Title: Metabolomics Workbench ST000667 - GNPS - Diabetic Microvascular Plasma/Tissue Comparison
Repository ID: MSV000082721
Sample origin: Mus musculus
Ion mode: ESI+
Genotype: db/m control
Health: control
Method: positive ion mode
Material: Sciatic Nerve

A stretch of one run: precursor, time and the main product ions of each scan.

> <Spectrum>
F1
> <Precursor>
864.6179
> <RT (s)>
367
#m/z  Abundance
184.0735  12
679.5622  11
806.5659  100
864.6124  21

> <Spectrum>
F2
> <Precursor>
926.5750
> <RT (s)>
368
#m/z  Abundance
184.0728  11
732.5497  100
926.5749  26

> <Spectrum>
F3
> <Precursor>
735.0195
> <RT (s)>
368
#m/z  Abundance
184.0736  100
185.0764  30
186.0773  12

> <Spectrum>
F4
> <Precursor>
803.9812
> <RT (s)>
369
#m/z  Abundance
125.0025  4
184.0738  100
185.0792  6
340.2950  5
476.3197  7
566.2213  7
603.5190  5
603.5415  30
604.5350  49
621.4751  8
623.6348  7
641.6268  10
745.4488  5
745.5584  25
758.5630  57
758.5906  4
782.5693  42
783.5739  37
784.5850  16
785.6010  5

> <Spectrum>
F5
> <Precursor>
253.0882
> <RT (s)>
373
#m/z  Abundance
59.0633  39
114.9554  6
116.9686  77
134.9798  6
195.0367  100

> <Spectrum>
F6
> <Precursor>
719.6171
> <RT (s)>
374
#m/z  Abundance
184.0731  100
185.0759  29
186.0773  11
578.5164  12

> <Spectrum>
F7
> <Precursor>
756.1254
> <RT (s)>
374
#m/z  Abundance
184.0730  100
185.0816  8
488.4264  7
550.4790  7
561.5156  9
561.5381  5
572.4608  9
613.5151  7
732.5417  21
733.5566  40
734.5585  11
735.5559  12
753.0799  11
753.5802  14

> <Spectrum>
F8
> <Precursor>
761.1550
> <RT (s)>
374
#m/z  Abundance
124.9995  5
184.0738  100
185.0767  30
186.0780  12

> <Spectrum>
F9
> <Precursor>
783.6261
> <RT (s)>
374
#m/z  Abundance
125.0006  4
184.0739  100
185.0768  30
781.0574  10

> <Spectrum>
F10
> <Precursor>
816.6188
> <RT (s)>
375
#m/z  Abundance
184.0743  15
758.5671  100
816.6193  14

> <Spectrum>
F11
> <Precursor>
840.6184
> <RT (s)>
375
#m/z  Abundance
184.0738  12
655.5560  5
782.5674  100
840.6219  18

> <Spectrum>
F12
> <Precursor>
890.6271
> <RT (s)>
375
#m/z  Abundance
184.0745  10
613.5435  5
705.5805  75
832.5774  100
